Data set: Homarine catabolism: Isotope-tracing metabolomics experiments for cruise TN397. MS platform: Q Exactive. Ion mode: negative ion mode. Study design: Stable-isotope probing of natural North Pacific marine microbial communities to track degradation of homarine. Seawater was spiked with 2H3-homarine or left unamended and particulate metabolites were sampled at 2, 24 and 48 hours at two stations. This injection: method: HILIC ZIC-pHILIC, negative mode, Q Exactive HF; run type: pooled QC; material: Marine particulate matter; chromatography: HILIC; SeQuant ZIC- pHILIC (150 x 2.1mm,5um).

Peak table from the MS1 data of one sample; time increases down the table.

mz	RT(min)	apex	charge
138.0663	7.72	3.1e5	-
93.0276	7.72	7.7e4	-
115.0502	7.72	7.6e4	-
158.0716	7.72	6.9e4	-
132.0193	7.72	6.3e4	-
93.0002	7.72	3.6e4	-
147.0667	7.73	4.1e5	-
124.0506	7.73	3.9e5	-
108.0556	7.73	3.2e5	-
135.0667	7.73	2.9e5	-
186.0780	7.73	2.5e5	-
177.0775	7.73	2.0e5	-
173.0826	7.73	2.0e5	-
149.0460	7.73	1.9e5	-
189.0776	7.73	1.8e5	-
200.0937	7.73	1.6e5	-
119.0240	7.73	1.4e5	-
94.0399	7.73	1.2e5	-
94.0287	7.73	1.2e5	-
151.0617	7.73	1.2e5	-
158.0464	7.73	1.0e5	-
137.0459	7.73	8.1e4	-
117.0194	7.73	7.7e4	-
119.0478	7.73	7.4e4	-
108.0322	7.73	5.8e4	-
157.0512	7.75	3.9e5	-
162.0665	7.75	2.4e5	-
137.9396	7.75	2.2e5	-
202.0730	7.75	2.0e5	-
172.0622	7.75	1.9e5	-
116.0243	7.75	1.9e5	-
161.0460	7.75	1.7e5	-
179.0568	7.75	1.5e5	-
184.0623	7.75	1.3e5	-
187.0619	7.75	1.2e5	-
216.0888	7.75	1.1e5	-
225.0890	7.75	9.8e4	-
174.0779	7.75	9.8e4	-
185.0825	7.75	8.3e4	-
183.0670	7.75	8.2e4	-
139.0616	7.75	7.5e4	-
119.0353	7.75	7.5e4	-
150.0300	7.75	7.1e4	-
82.9598	7.75	6.5e4	-
142.0402	7.75	6.4e4	-
125.0710	7.75	6.3e4	-
143.0353	7.75	6.1e4	-
199.0621	7.75	5.5e4	-
98.9657	7.76	4.1e5	-
134.0713	7.76	2.0e5	-
168.0494	7.76	1.3e5	-
61.0362	7.76	9.1e4	-
99.0553	7.76	9.0e4	-
199.0733	7.76	8.2e4	-
191.0934	7.76	8.1e4	-
203.0822	7.76	8.0e4	-
149.0824	7.76	7.5e4	-
94.0036	7.76	6.8e4	-
201.0889	7.76	6.2e4	-
180.0521	7.76	5.8e4	-
141.0660	7.76	3.9e4	-
123.0553	7.78	4.5e5	-
144.0558	7.78	1.6e5	-
198.0780	7.78	1.6e5	-
138.0300	7.78	1.3e5	-
120.0193	7.78	9.2e4	-
93.0446	7.78	6.6e4	-
187.0733	7.78	4.7e4	-
160.0509	7.79	1.3e5	-
173.0462	7.79	1.2e5	-
201.0779	7.79	9.0e4	-
156.0559	7.79	7.2e4	-
205.0729	7.79	7.2e4	-
188.0574	7.79	6.2e4	-
175.0619	7.84	3.0e5	-
110.0712	7.84	6.9e4	-
228.0888	7.84	6.9e4	-
153.0660	7.84	6.4e4	-
160.0621	7.85	2.0e5	-
117.0910	7.85	9.9e4	-
213.0886	7.85	8.6e4	-
210.0783	7.85	7.1e4	-
174.0666	7.85	6.6e4	-
123.0302	7.85	6.4e4	-
111.0189	7.87	1.8e5	-
61.0091	7.87	7.6e4	-
80.0243	7.87	6.3e4	-
114.9352	7.87	5.9e4	-
222.7646	7.88	5.6e4	-
208.1101	7.90	1.3e5	-
68.0242	7.90	8.0e4	-
85.0396	7.90	6.9e4	-
76.9868	7.91	4.1e5	-
107.0371	7.91	9.7e4	-
178.8435	7.93	2.4e5	-
61.0022	7.93	1.6e5	-
76.0028	7.93	1.5e5	-
210.0592	7.93	1.4e5	-
101.0345	7.93	6.5e4	-
77.9684	7.93	5.6e4	-
